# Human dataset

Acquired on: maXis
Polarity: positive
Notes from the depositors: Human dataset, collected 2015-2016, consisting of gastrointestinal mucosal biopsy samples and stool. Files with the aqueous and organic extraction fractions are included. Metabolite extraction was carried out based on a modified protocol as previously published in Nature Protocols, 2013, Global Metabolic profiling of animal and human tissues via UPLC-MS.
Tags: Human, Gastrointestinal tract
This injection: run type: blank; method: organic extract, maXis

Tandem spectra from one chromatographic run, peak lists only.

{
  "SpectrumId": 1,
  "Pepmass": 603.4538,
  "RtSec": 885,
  "mz": [107.1005, 114.0965, 121.1038, 127.9868, 145.9053, 177.0603, 191.0405, 244.0842, 301.1538, 329.2567, 347.0495, 354.1810, 475.3366, 603.4567],
  "intensity": [72, 62, 66, 63, 64, 66, 69, 92, 65, 59, 62, 66, 63, 999]
}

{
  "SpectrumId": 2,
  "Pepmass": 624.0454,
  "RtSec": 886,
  "mz": [331.9604, 393.9788, 413.9843, 415.9814, 455.9972, 476.0014, 477.9981, 540.0161, 558.0273, 622.0422, 624.0475],
  "intensity": [22, 33, 26, 24, 29, 38, 61, 134, 58, 999, 31]
}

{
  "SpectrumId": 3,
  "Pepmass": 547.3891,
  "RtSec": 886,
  "mz": [143.9884, 162.9204, 165.0076, 201.0624, 217.0834, 251.9163, 313.2289, 327.2111, 342.7966, 381.1561, 441.8158, 527.2983, 545.3718, 547.3908],
  "intensity": [73, 72, 68, 70, 75, 68, 75, 65, 75, 172, 82, 74, 155, 999]
}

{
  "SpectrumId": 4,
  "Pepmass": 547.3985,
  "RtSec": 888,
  "mz": [93.0743, 105.0872, 107.0858, 135.0895, 145.1135, 149.1384, 186.1429, 284.1965, 294.2262, 365.1366, 381.1680, 432.0155, 478.3682, 547.3983],
  "intensity": [44, 61, 61, 44, 46, 76, 49, 47, 57, 44, 46, 50, 50, 999]
}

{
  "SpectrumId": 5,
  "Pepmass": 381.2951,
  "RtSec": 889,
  "mz": [109.1065, 129.0493, 143.9941, 167.9939, 184.2031, 198.9991, 199.1113, 214.2501, 241.2074, 260.0061, 338.3378, 366.2056, 379.2357, 381.2896],
  "intensity": [240, 365, 236, 273, 247, 229, 258, 999, 232, 236, 313, 240, 302, 376]
}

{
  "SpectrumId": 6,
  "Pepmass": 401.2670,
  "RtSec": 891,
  "mz": [115.9606, 117.9533, 118.9679, 134.0617, 234.0765, 284.2474, 311.2745, 311.3004, 312.2831, 327.9734, 353.6597, 384.2826, 399.2961, 401.2665],
  "intensity": [189, 118, 120, 105, 102, 102, 181, 104, 144, 123, 137, 99, 141, 999]
}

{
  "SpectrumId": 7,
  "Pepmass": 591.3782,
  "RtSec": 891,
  "mz": [147.0767, 149.1248, 150.1298, 168.8899, 184.8763, 237.9669, 256.1285, 350.2476, 376.1857, 425.1584, 547.3240, 588.5162, 589.2933, 591.3779],
  "intensity": [107, 102, 100, 88, 83, 85, 105, 88, 88, 159, 86, 86, 140, 999]
}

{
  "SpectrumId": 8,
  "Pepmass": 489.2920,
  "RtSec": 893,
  "mz": [140.0411, 181.9386, 184.9328, 272.0576, 304.1993, 321.1078, 323.1056, 351.2272, 367.1468, 443.6757, 456.7159, 486.3584, 487.2843, 489.2950],
  "intensity": [74, 68, 92, 80, 69, 201, 110, 79, 79, 78, 73, 87, 107, 999]
}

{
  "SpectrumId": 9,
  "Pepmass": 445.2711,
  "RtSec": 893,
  "mz": [128.9644, 148.0805, 162.8979, 167.0594, 170.9951, 184.8736, 231.8284, 277.0842, 279.0891, 331.7401, 372.0573, 427.2302, 443.2923, 445.2757],
  "intensity": [85, 96, 80, 83, 120, 80, 86, 288, 96, 116, 88, 99, 156, 999]
}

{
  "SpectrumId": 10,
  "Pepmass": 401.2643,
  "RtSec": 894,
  "mz": [115.9570, 117.9529, 118.9654, 162.9038, 204.9962, 233.0679, 281.9489, 284.8031, 285.9399, 311.2713, 395.9355, 399.2509, 399.2836, 401.2650],
  "intensity": [193, 115, 139, 110, 147, 150, 117, 122, 112, 139, 120, 144, 161, 999]
}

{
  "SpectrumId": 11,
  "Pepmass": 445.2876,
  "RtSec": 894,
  "mz": [111.0223, 137.0513, 144.9960, 262.0209, 277.0961, 279.1024, 318.2006, 321.1504, 355.3090, 371.7869, 405.8072, 442.3366, 443.2759, 445.2907],
  "intensity": [77, 89, 83, 77, 236, 93, 88, 81, 85, 76, 77, 87, 96, 999]
}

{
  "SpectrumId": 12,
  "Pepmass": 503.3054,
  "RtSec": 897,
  "mz": [121.1050, 123.0729, 184.8722, 185.8696, 200.8108, 239.1282, 252.8481, 335.0760, 337.0925, 377.7072, 459.3448, 501.2975, 501.3398, 503.3047],
  "intensity": [73, 72, 94, 79, 74, 77, 69, 79, 131, 73, 75, 175, 111, 999]
}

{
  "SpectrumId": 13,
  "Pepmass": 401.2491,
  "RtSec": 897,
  "mz": [101.0641, 115.9521, 124.0096, 149.0019, 215.1559, 233.0569, 237.1987, 240.8772, 244.1553, 256.0970, 315.9423, 346.2617, 399.2659, 401.2480],
  "intensity": [64, 103, 65, 72, 67, 99, 65, 64, 67, 71, 67, 71, 107, 999]
}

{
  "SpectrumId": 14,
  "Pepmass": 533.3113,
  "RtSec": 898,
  "mz": [107.0787, 117.0814, 133.0881, 195.1030, 221.9584, 329.2097, 343.0402, 361.1277, 365.1277, 371.9694, 387.1293, 388.9774, 434.1936, 533.3116],
  "intensity": [102, 96, 116, 88, 99, 160, 88, 89, 127, 92, 113, 88, 88, 999]
}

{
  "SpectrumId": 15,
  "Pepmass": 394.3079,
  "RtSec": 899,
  "mz": [134.0833, 144.0788, 147.1031, 164.9652, 174.9695, 284.2635, 294.1028, 309.1109, 329.2187, 338.1792, 349.2019, 352.1523, 377.3117, 394.3083],
  "intensity": [164, 47, 40, 46, 44, 40, 40, 43, 40, 39, 98, 43, 49, 999]
}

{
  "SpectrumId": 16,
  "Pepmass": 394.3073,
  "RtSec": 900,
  "mz": [116.9606, 134.0835, 135.0845, 168.9922, 186.9825, 188.9944, 290.8049, 310.1525, 322.2231, 322.7647, 323.2264, 328.1579, 392.6541, 394.3075],
  "intensity": [28, 147, 56, 36, 30, 35, 29, 26, 26, 25, 72, 25, 24, 999]
}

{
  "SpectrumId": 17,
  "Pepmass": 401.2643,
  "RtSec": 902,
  "mz": [90.0557, 115.9580, 155.9668, 158.0740, 162.9823, 233.0654, 283.2497, 288.9169, 316.9641, 343.2065, 346.2734, 396.9385, 398.2187, 401.2654],
  "intensity": [137, 118, 126, 124, 117, 118, 146, 118, 124, 131, 124, 113, 113, 999]
}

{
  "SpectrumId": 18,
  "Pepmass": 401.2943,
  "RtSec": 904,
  "mz": [115.9655, 126.9631, 131.9846, 164.9695, 175.1480, 205.1904, 233.0876, 284.2637, 297.9855, 301.0852, 318.9828, 343.8615, 399.2842, 401.2939],
  "intensity": [139, 112, 102, 102, 104, 112, 105, 110, 105, 112, 120, 112, 107, 999]
}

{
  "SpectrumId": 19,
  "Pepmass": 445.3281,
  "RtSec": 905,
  "mz": [111.0805, 135.1251, 142.1011, 147.9007, 149.9481, 158.9694, 184.8951, 257.1476, 266.0986, 277.1179, 293.1144, 420.1970, 443.3451, 445.3276],
  "intensity": [76, 65, 74, 64, 78, 78, 134, 65, 67, 199, 80, 68, 96, 999]
}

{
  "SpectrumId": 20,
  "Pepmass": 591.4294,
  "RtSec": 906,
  "mz": [149.1440, 162.9084, 184.8961, 203.0697, 219.0779, 225.0914, 227.8465, 274.8961, 284.8270, 316.2007, 319.8272, 507.8149, 589.4387, 591.4304],
  "intensity": [65, 68, 65, 66, 76, 63, 66, 67, 122, 72, 69, 91, 97, 999]
}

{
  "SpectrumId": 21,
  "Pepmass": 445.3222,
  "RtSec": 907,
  "mz": [101.0801, 131.0912, 145.0211, 150.9428, 173.8407, 203.0833, 254.9549, 275.0992, 277.1122, 279.0898, 279.1562, 371.9945, 443.3050, 445.3216],
  "intensity": [90, 96, 92, 102, 93, 95, 93, 96, 201, 114, 99, 88, 164, 999]
}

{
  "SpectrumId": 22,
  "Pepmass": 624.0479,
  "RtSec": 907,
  "mz": [331.9620, 393.9772, 415.9801, 455.9975, 476.0054, 478.0004, 540.0187, 558.0263, 622.0441, 622.1317, 624.0475],
  "intensity": [20, 45, 23, 32, 29, 49, 120, 50, 999, 22, 24]
}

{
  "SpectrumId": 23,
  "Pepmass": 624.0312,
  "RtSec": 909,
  "mz": [351.9603, 393.9683, 413.9759, 455.9875, 475.9935, 477.9873, 540.0036, 541.0104, 558.0142, 622.0277, 624.0306],
  "intensity": [34, 46, 31, 35, 38, 63, 146, 24, 46, 999, 40]
}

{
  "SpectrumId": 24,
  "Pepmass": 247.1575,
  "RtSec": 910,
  "mz": [108.0575, 123.0761, 124.0835, 125.0866, 132.9886, 133.0574, 148.0810, 149.0912, 164.9756, 166.1137, 173.0742, 189.1091, 232.8587, 245.0968],
  "intensity": [134, 119, 999, 396, 134, 117, 286, 150, 115, 119, 125, 117, 119, 148]
}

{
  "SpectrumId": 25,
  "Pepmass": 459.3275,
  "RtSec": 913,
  "mz": [114.9578, 121.1013, 176.0714, 219.0396, 220.2032, 237.0591, 240.9403, 279.8973, 325.1759, 336.1839, 338.1896, 349.1822, 355.2219, 459.3284],
  "intensity": [54, 54, 55, 54, 56, 54, 55, 54, 65, 80, 72, 60, 61, 999]
}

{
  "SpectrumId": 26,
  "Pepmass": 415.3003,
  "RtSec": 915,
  "mz": [111.9429, 138.1330, 150.9782, 198.8208, 219.9908, 265.3198, 265.8089, 272.8552, 301.8308, 339.2140, 354.1772, 368.9510, 413.2479, 415.3016],
  "intensity": [76, 75, 72, 93, 75, 85, 77, 74, 79, 75, 102, 77, 86, 999]
}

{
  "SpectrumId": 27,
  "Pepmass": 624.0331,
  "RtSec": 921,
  "mz": [331.9547, 393.9695, 413.9755, 415.9722, 455.9862, 475.9935, 477.9890, 540.0045, 558.0157, 622.0290, 624.0336],
  "intensity": [35, 35, 26, 25, 34, 38, 50, 130, 42, 999, 30]
}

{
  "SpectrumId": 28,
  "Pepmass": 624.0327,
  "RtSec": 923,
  "mz": [331.9530, 393.9691, 413.9775, 415.9698, 455.9883, 475.9928, 477.9890, 540.0059, 558.0149, 622.0294, 624.0342],
  "intensity": [21, 40, 21, 32, 28, 35, 58, 130, 45, 999, 28]
}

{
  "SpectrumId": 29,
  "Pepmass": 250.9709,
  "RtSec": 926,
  "mz": [97.9585, 108.0631, 114.9663, 115.9231, 115.9594, 116.9578, 117.9976, 126.8778, 133.9715, 140.9980, 179.0113, 185.9251, 190.1336, 201.8593],
  "intensity": [114, 91, 187, 100, 999, 87, 97, 88, 314, 90, 103, 87, 94, 90]
}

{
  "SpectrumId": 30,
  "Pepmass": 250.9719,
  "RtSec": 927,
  "mz": [115.9599, 115.9873, 117.9601, 125.9586, 131.0607, 133.9706, 164.1497, 164.9836, 167.9192, 172.9217, 181.8656, 190.9210, 213.9039, 225.8163],
  "intensity": [999, 120, 166, 139, 110, 262, 115, 133, 169, 115, 121, 106, 106, 105]
}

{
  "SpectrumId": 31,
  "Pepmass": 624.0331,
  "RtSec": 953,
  "mz": [393.9691, 415.9711, 455.9850, 475.9920, 477.9886, 540.0057, 541.0070, 558.0154, 622.0289, 624.0324],
  "intensity": [28, 21, 32, 29, 53, 135, 24, 50, 999, 31]
}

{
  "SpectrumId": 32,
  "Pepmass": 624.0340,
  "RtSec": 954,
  "mz": [393.9693, 413.9747, 455.9870, 475.9919, 477.9892, 540.0049, 558.0155, 622.0289, 624.0324],
  "intensity": [39, 25, 30, 35, 55, 133, 52, 999, 27]
}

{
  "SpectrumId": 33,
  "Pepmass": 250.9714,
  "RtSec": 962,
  "mz": [54.0276, 97.9900, 114.9641, 115.9605, 116.9557, 117.9591, 133.9673, 143.8803, 150.9195, 151.9224, 156.8888, 177.9343, 179.9139, 207.8758],
  "intensity": [114, 171, 142, 999, 123, 195, 155, 123, 138, 142, 116, 127, 120, 109]
}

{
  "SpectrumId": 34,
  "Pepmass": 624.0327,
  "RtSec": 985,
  "mz": [393.9685, 413.9772, 415.9716, 455.9854, 475.9924, 477.9876, 540.0048, 558.0145, 622.0288, 624.0312],
  "intensity": [34, 21, 20, 24, 31, 41, 105, 37, 999, 20]
}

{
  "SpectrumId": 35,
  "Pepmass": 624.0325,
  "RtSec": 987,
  "mz": [393.9697, 455.9866, 475.9917, 477.9887, 540.0046, 558.0156, 622.0288, 624.0334],
  "intensity": [29, 22, 33, 52, 123, 45, 999, 22]
}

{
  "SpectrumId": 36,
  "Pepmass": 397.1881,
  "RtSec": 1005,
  "mz": [100.9857, 113.9624, 115.9597, 133.9693, 186.9672, 229.9244, 229.9495, 247.9303, 253.9274, 254.9230, 287.9464, 304.8875, 351.9536, 353.9617],
  "intensity": [176, 200, 999, 316, 174, 268, 186, 193, 179, 186, 251, 174, 253, 181]
}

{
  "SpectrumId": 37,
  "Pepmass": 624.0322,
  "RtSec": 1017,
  "mz": [393.9704, 413.9758, 415.9715, 455.9865, 475.9925, 477.9872, 540.0042, 558.0142, 622.0285, 624.0315],
  "intensity": [31, 24, 25, 25, 33, 52, 137, 42, 999, 24]
}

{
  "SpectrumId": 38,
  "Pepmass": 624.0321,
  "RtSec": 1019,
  "mz": [393.9691, 413.9754, 415.9722, 455.9863, 475.9913, 477.9886, 540.0046, 558.0157, 622.0287, 624.0322],
  "intensity": [28, 23, 21, 27, 28, 47, 118, 35, 999, 25]
}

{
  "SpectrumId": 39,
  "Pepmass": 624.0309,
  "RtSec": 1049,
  "mz": [331.9524, 393.9709, 413.9762, 415.9707, 455.9868, 475.9919, 477.9880, 540.0044, 541.0075, 558.0154, 622.0286, 624.0319],
  "intensity": [21, 27, 29, 24, 31, 31, 55, 129, 25, 45, 999, 24]
}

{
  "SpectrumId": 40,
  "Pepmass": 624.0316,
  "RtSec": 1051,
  "mz": [331.9532, 393.9696, 413.9750, 415.9709, 455.9858, 475.9917, 477.9890, 540.0046, 541.0057, 558.0154, 622.0289, 624.0322],
  "intensity": [23, 34, 24, 27, 23, 36, 70, 128, 20, 42, 999, 23]
}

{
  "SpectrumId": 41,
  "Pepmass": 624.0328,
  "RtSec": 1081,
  "mz": [393.9694, 413.9762, 415.9695, 455.9872, 475.9913, 477.9883, 540.0056, 541.0105, 558.0154, 622.0287, 624.0320],
  "intensity": [42, 25, 28, 29, 33, 68, 147, 24, 46, 999, 24]
}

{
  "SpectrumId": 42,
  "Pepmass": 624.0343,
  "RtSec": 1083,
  "mz": [331.9526, 393.9697, 413.9760, 415.9717, 455.9877, 475.9936, 477.9890, 540.0065, 558.0147, 622.0294, 624.0319],
  "intensity": [25, 35, 21, 25, 32, 32, 57, 121, 45, 999, 30]
}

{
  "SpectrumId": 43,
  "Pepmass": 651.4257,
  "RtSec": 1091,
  "mz": [117.0947, 177.1090, 273.2561, 323.2074, 332.8086, 370.9092, 379.1818, 387.1193, 458.9499, 500.2036, 515.8215, 535.8173, 594.9352, 651.4273],
  "intensity": [59, 51, 44, 59, 43, 42, 48, 51, 45, 44, 45, 48, 42, 999]
}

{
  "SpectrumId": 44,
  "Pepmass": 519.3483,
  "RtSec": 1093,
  "mz": [144.0784, 165.1446, 184.8886, 327.9886, 329.7947, 334.2679, 340.8527, 362.0580, 377.2219, 378.6981, 388.9047, 494.2772, 517.3073, 519.3489],
  "intensity": [66, 88, 63, 60, 60, 58, 58, 64, 61, 68, 73, 59, 60, 999]
}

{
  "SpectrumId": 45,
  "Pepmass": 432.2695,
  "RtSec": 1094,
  "mz": [91.0571, 129.9798, 133.0848, 135.9226, 144.0790, 149.0817, 177.1164, 198.0285, 210.1069, 282.9386, 328.1812, 371.1888, 401.7255, 432.2713],
  "intensity": [195, 208, 340, 227, 253, 199, 208, 199, 208, 195, 237, 404, 199, 999]
}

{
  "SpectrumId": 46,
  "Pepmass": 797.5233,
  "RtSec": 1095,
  "mz": [117.0883, 133.0866, 310.1867, 352.8246, 358.8842, 405.2793, 476.4977, 530.1225, 665.4465, 667.4007, 685.2322, 795.4362, 795.5516, 797.5215],
  "intensity": [49, 72, 49, 49, 55, 58, 49, 47, 55, 46, 47, 66, 82, 999]
}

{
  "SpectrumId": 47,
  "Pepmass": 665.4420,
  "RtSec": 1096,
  "mz": [184.9238, 229.2168, 311.2939, 384.2734, 483.8240, 491.2635, 510.1982, 513.1028, 540.0033, 622.0264, 623.0283, 623.1209, 663.3585, 665.4432],
  "intensity": [9, 11, 9, 9, 13, 11, 11, 9, 16, 170, 23, 9, 9, 999]
}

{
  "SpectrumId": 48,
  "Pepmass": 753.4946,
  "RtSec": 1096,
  "mz": [274.1605, 289.2088, 363.8835, 383.8721, 388.1055, 426.7659, 475.1101, 509.4262, 526.3214, 615.5966, 616.3760, 621.4131, 638.9800, 753.4950],
  "intensity": [84, 83, 72, 88, 75, 73, 79, 70, 73, 70, 79, 102, 73, 999]
}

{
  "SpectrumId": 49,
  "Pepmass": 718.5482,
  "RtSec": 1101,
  "mz": [97.1053, 117.1021, 133.0918, 155.1847, 173.9776, 176.9477, 177.1172, 301.1626, 345.2714, 635.4455, 636.8633, 715.4761, 716.4795, 718.5552],
  "intensity": [232, 123, 265, 115, 115, 108, 284, 111, 108, 111, 113, 999, 873, 110]
}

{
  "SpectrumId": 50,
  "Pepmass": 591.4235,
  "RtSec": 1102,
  "mz": [111.0769, 132.9760, 147.1189, 149.1342, 182.0128, 217.0408, 325.1847, 425.1870, 492.9525, 499.3484, 513.8554, 579.2450, 589.3903, 591.4229],
  "intensity": [6, 7, 9, 6, 7, 7, 6, 10, 7, 7, 8, 6, 10, 999]
}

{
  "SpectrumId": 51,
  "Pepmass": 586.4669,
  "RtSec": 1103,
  "mz": [108.0951, 133.0928, 155.1811, 158.9698, 177.1180, 187.1576, 221.1453, 233.9813, 244.2379, 346.2523, 569.4343, 571.4540, 583.3973, 584.3986],
  "intensity": [90, 245, 163, 187, 252, 89, 153, 96, 85, 85, 92, 86, 999, 783]
}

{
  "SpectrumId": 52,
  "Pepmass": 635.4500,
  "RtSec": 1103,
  "mz": [103.0889, 189.0440, 211.0846, 247.2137, 263.2036, 291.2395, 351.9124, 401.9236, 402.7250, 435.9385, 467.1967, 534.5028, 572.9138, 635.4499],
  "intensity": [40, 41, 44, 40, 40, 47, 40, 40, 43, 41, 43, 40, 44, 999]
}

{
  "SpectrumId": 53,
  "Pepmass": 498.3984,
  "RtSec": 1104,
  "mz": [105.0693, 133.0871, 173.1191, 177.1168, 209.0707, 232.7875, 273.1870, 327.2043, 373.7897, 373.9050, 448.1380, 466.2091, 495.3278, 496.3310],
  "intensity": [103, 193, 125, 110, 113, 125, 105, 113, 106, 116, 113, 119, 999, 781]
}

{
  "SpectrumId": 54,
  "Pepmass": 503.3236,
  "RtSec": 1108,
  "mz": [149.1206, 155.0065, 165.1044, 221.8721, 247.0803, 313.1972, 314.7858, 335.0919, 347.7670, 348.1823, 440.1300, 458.1360, 500.6060, 503.3250],
  "intensity": [44, 44, 49, 46, 44, 44, 48, 46, 45, 49, 63, 47, 49, 999]
}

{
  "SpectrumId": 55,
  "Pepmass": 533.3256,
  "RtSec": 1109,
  "mz": [107.0822, 132.9811, 149.1273, 196.1243, 259.0570, 265.8807, 308.8919, 358.6825, 365.1419, 366.1512, 391.2142, 473.1744, 531.3214, 533.3262],
  "intensity": [54, 99, 86, 55, 45, 45, 42, 47, 820, 119, 42, 65, 129, 999]
}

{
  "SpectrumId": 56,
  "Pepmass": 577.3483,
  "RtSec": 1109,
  "mz": [149.0164, 197.0859, 301.1260, 302.1302, 303.1337, 409.1657, 410.1671, 575.3034, 575.3550, 575.3681, 577.3496],
  "intensity": [20, 24, 999, 166, 43, 85, 32, 21, 38, 33, 270]
}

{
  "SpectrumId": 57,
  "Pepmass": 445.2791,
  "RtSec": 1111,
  "mz": [184.0926, 191.0314, 263.0023, 275.1539, 277.0965, 277.1689, 278.0979, 279.0975, 303.1737, 309.8029, 310.1108, 431.2399, 443.2794, 443.3206],
  "intensity": [86, 120, 93, 125, 999, 100, 305, 84, 82, 85, 82, 111, 95, 139]
}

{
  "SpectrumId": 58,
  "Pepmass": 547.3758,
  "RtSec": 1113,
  "mz": [93.1015, 111.0546, 140.0714, 231.0885, 233.9800, 272.0405, 286.0756, 326.2579, 343.2285, 365.1628, 545.3262, 545.3621, 545.3984, 547.3734],
  "intensity": [81, 93, 79, 81, 102, 83, 85, 79, 85, 185, 132, 112, 85, 999]
}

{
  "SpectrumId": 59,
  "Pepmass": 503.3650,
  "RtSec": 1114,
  "mz": [93.0695, 119.0890, 121.0340, 155.0957, 156.0379, 184.9009, 205.0254, 227.0690, 321.1464, 328.8787, 341.2166, 408.2150, 501.3553, 503.3653],
  "intensity": [54, 111, 65, 61, 63, 75, 67, 65, 94, 56, 56, 63, 99, 999]
}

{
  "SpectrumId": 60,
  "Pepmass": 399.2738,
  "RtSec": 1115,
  "mz": [152.9987, 159.9721, 165.9976, 179.9794, 186.9825, 195.0092, 233.0874, 243.9443, 247.9319, 251.0712, 331.9569, 373.9650, 375.0195, 399.2754],
  "intensity": [213, 192, 124, 136, 203, 122, 135, 148, 141, 124, 154, 136, 131, 999]
}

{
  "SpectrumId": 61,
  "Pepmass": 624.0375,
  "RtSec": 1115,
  "mz": [331.9542, 393.9734, 415.9766, 455.9883, 475.9973, 477.9917, 540.0086, 558.0203, 622.0336, 624.0385],
  "intensity": [23, 24, 20, 47, 35, 48, 134, 40, 999, 39]
}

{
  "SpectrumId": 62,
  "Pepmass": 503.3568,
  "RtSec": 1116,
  "mz": [157.0850, 158.9616, 172.1697, 188.0292, 208.2224, 240.1435, 321.1359, 455.1455, 464.9987, 475.1308, 482.1499, 482.2590, 501.3396, 503.3586],
  "intensity": [75, 76, 82, 94, 78, 74, 157, 73, 74, 77, 81, 73, 75, 999]
}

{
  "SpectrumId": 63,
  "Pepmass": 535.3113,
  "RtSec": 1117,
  "mz": [111.0715, 195.1340, 206.9819, 266.9517, 271.1119, 314.8852, 318.7843, 342.1971, 361.1656, 365.1507, 365.2078, 366.1589, 533.3499, 535.3100],
  "intensity": [114, 133, 116, 178, 121, 128, 111, 121, 141, 297, 112, 225, 999, 514]
}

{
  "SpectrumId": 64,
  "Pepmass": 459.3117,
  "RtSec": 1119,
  "mz": [158.9657, 170.9855, 192.9636, 321.2271, 336.1705, 337.1640, 339.1624, 354.1853, 355.1857, 356.1845, 457.3068, 457.3197, 457.3344, 459.3121],
  "intensity": [48, 50, 50, 50, 101, 89, 63, 65, 80, 57, 77, 68, 69, 999]
}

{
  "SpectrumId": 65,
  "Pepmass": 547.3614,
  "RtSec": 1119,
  "mz": [134.9787, 248.1734, 306.2989, 327.2176, 378.1323, 381.1463, 433.2805, 487.3203, 540.6920, 545.3606, 545.3847, 545.6954, 545.8174, 547.3611],
  "intensity": [58, 65, 60, 68, 59, 115, 57, 57, 66, 112, 83, 62, 60, 999]
}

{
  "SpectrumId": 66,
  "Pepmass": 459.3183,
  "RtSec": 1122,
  "mz": [198.9986, 225.1577, 263.8945, 268.0927, 279.0271, 319.2563, 336.1777, 375.0738, 375.2278, 417.1608, 419.3439, 443.3857, 457.3394, 459.3178],
  "intensity": [48, 51, 58, 47, 46, 50, 64, 54, 56, 48, 44, 71, 145, 999]
}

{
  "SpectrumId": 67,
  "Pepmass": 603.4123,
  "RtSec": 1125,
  "mz": [202.0590, 216.1909, 230.8578, 278.8708, 287.0795, 319.2661, 322.2280, 339.1103, 343.0199, 461.2433, 513.3082, 519.4332, 558.3067, 603.4122],
  "intensity": [78, 72, 70, 84, 78, 84, 70, 78, 70, 68, 78, 86, 76, 999]
}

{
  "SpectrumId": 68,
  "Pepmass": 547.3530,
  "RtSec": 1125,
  "mz": [149.1207, 150.1322, 158.0046, 159.0382, 239.1735, 286.9785, 314.1792, 327.8471, 445.9526, 485.0567, 519.2791, 545.3084, 545.3749, 547.3542],
  "intensity": [57, 49, 56, 49, 53, 55, 50, 59, 52, 52, 78, 60, 92, 999]
}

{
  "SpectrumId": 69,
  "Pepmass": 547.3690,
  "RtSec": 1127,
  "mz": [143.0139, 149.1309, 162.8991, 200.1680, 239.1440, 248.2198, 282.8369, 345.2319, 381.1483, 403.2422, 409.2317, 466.0342, 490.1766, 547.3707],
  "intensity": [85, 103, 70, 70, 82, 72, 81, 71, 146, 80, 77, 72, 74, 999]
}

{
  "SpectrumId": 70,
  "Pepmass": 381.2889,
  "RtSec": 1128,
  "mz": [121.0594, 127.0320, 151.1119, 159.1176, 170.9568, 195.1175, 214.2500, 215.0261, 233.1407, 252.2245, 321.3094, 339.2217, 379.3124, 381.2849],
  "intensity": [452, 230, 270, 266, 250, 214, 563, 230, 218, 230, 305, 222, 250, 999]
}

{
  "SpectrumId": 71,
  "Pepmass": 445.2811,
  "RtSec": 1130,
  "mz": [149.0110, 149.1323, 206.0671, 229.1019, 233.1391, 237.0463, 277.0892, 300.2726, 350.1435, 355.2094, 387.2420, 443.2534, 443.3058, 445.2817],
  "intensity": [87, 119, 82, 84, 81, 88, 214, 90, 88, 90, 90, 147, 98, 999]
}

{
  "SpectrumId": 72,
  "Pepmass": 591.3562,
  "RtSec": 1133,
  "mz": [118.9615, 121.0956, 129.1139, 135.1084, 140.0580, 203.0957, 232.0532, 248.1093, 292.2078, 299.0291, 423.1247, 459.2526, 589.3322, 591.3560],
  "intensity": [75, 75, 77, 77, 78, 75, 75, 70, 71, 70, 115, 96, 114, 999]
}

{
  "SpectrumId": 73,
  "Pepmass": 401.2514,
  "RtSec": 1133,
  "mz": [105.9775, 140.9840, 177.1081, 187.0662, 235.0696, 273.0725, 311.1314, 311.2730, 350.8006, 395.9311, 399.1982, 399.2367, 399.2671, 401.2550],
  "intensity": [111, 119, 98, 127, 94, 106, 98, 170, 129, 94, 119, 131, 160, 999]
}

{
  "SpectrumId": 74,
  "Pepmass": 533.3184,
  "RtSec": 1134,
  "mz": [149.1251, 207.1456, 225.1263, 245.0975, 252.7711, 278.9007, 365.1308, 367.1518, 385.2128, 389.3234, 421.0135, 429.2389, 446.2390, 533.3177],
  "intensity": [107, 95, 113, 92, 90, 100, 205, 107, 93, 97, 98, 112, 125, 999]
}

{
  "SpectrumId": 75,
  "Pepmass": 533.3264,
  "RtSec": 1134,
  "mz": [125.0961, 159.1058, 177.1009, 237.0776, 245.8649, 283.8842, 291.2118, 365.1366, 384.8842, 398.8842, 449.2085, 491.2762, 499.3985, 533.3287],
  "intensity": [101, 88, 158, 96, 88, 88, 92, 200, 82, 88, 91, 91, 92, 999]
}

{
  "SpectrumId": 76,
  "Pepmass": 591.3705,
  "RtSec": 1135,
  "mz": [113.1229, 149.1207, 167.1096, 176.0549, 231.0776, 261.0145, 308.1154, 311.2986, 335.1012, 404.8213, 423.1492, 424.1679, 588.3676, 591.3676],
  "intensity": [84, 93, 86, 93, 87, 106, 87, 92, 92, 95, 95, 106, 107, 999]
}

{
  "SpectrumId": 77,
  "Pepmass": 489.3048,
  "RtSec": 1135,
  "mz": [158.9554, 236.9766, 271.1530, 321.1138, 322.1145, 327.2071, 336.2192, 351.2282, 353.2576, 434.2141, 487.2693, 487.2788, 487.3347, 489.3029],
  "intensity": [104, 75, 90, 173, 102, 92, 73, 118, 80, 115, 74, 97, 79, 999]
}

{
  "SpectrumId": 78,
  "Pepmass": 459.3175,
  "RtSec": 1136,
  "mz": [125.0837, 161.1273, 181.0319, 219.1645, 225.0478, 233.0679, 239.0814, 293.1039, 315.1854, 343.2153, 388.0386, 457.2711, 457.3050, 459.3172],
  "intensity": [42, 44, 41, 54, 42, 43, 44, 60, 46, 45, 47, 63, 45, 999]
}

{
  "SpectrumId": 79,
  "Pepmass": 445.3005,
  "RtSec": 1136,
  "mz": [184.8856, 185.8834, 208.9429, 259.9317, 277.1004, 278.1040, 299.9180, 307.1106, 398.2425, 425.3045, 440.3988, 442.3908, 443.2834, 445.3012],
  "intensity": [141, 166, 100, 95, 332, 91, 86, 89, 110, 91, 94, 100, 141, 999]
}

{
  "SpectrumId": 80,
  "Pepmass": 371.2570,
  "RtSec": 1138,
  "mz": [105.0681, 159.1053, 187.0912, 203.0343, 221.2109, 236.0504, 256.9778, 268.2512, 284.2833, 327.2200, 369.2482, 369.2859, 369.3607, 371.2572],
  "intensity": [219, 179, 159, 123, 133, 133, 159, 128, 123, 164, 141, 143, 146, 999]
}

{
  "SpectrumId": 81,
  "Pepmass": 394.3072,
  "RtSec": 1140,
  "mz": [134.0833, 149.0788, 151.9857, 173.1149, 231.1053, 257.0572, 315.1391, 322.2164, 323.2261, 324.2341, 328.0996, 347.1852, 392.2715, 394.3055],
  "intensity": [120, 38, 34, 33, 37, 35, 67, 38, 43, 34, 36, 42, 39, 999]
}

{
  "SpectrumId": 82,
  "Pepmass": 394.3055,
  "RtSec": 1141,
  "mz": [134.0832, 134.1068, 137.1208, 139.9846, 158.9516, 158.9816, 186.8775, 202.9952, 229.0455, 287.7272, 322.2146, 323.2241, 391.8020, 394.3050],
  "intensity": [256, 24, 23, 21, 22, 39, 23, 22, 22, 25, 36, 30, 23, 999]
}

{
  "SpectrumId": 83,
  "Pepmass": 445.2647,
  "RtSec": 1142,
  "mz": [149.0080, 156.9033, 162.8900, 175.0011, 177.0965, 199.0526, 233.1033, 277.0791, 287.1577, 288.0139, 442.3713, 443.2513, 443.3099, 445.2658],
  "intensity": [105, 95, 92, 113, 109, 95, 90, 313, 103, 112, 97, 92, 132, 999]
}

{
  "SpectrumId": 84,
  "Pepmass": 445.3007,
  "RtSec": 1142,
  "mz": [151.0133, 162.9025, 172.0856, 184.8828, 235.2016, 249.1732, 277.1028, 289.1198, 353.6704, 427.2102, 428.3037, 443.2787, 443.3266, 445.2993],
  "intensity": [132, 100, 112, 102, 117, 95, 210, 100, 100, 103, 95, 157, 122, 999]
}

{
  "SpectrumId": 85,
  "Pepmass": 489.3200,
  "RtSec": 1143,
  "mz": [178.0451, 184.8816, 220.9649, 288.1438, 321.1268, 321.2270, 322.1307, 359.0853, 384.6956, 438.4168, 447.9493, 485.0884, 487.3089, 489.3247],
  "intensity": [97, 168, 124, 112, 310, 115, 115, 110, 97, 113, 103, 126, 119, 999]
}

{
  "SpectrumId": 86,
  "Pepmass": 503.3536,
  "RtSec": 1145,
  "mz": [109.1051, 119.0885, 133.1031, 140.0014, 160.1305, 184.8900, 207.0980, 252.8781, 284.0229, 337.1744, 418.9952, 500.0613, 501.3429, 503.3533],
  "intensity": [83, 68, 75, 68, 91, 120, 79, 68, 78, 80, 73, 73, 76, 999]
}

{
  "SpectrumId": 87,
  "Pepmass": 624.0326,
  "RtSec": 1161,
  "mz": [289.9423, 393.9691, 415.9712, 455.9864, 475.9937, 477.9903, 540.0050, 558.0165, 622.0292, 624.0323],
  "intensity": [20, 39, 21, 26, 28, 49, 134, 35, 999, 27]
}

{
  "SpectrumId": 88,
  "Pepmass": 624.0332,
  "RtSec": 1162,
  "mz": [289.9408, 331.9527, 393.9717, 413.9774, 455.9890, 457.9814, 475.9931, 477.9861, 540.0057, 558.0140, 622.0292, 624.0360],
  "intensity": [24, 26, 28, 21, 33, 26, 33, 58, 140, 42, 999, 31]
}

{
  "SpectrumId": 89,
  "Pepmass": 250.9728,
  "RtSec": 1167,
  "mz": [97.9547, 113.9673, 115.9593, 115.9874, 117.9605, 124.9285, 129.1020, 133.9677, 139.9591, 156.9878, 159.9721, 176.9324, 190.8718, 198.8920],
  "intensity": [80, 141, 999, 97, 132, 90, 84, 286, 83, 80, 87, 89, 88, 87]
}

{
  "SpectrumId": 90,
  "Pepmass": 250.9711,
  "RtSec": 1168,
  "mz": [113.9649, 115.9599, 116.9624, 117.9588, 125.0708, 126.9676, 133.9698, 143.8578, 156.9918, 178.8812, 190.8994, 207.1182, 210.9318, 210.9866],
  "intensity": [176, 999, 149, 158, 118, 106, 292, 149, 129, 104, 103, 93, 119, 98]
}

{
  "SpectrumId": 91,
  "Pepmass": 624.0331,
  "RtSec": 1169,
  "mz": [351.9581, 393.9698, 413.9761, 415.9721, 455.9889, 475.9920, 477.9888, 540.0062, 541.0082, 558.0168, 622.0290, 624.0355],
  "intensity": [32, 27, 27, 29, 29, 40, 48, 125, 28, 32, 999, 28]
}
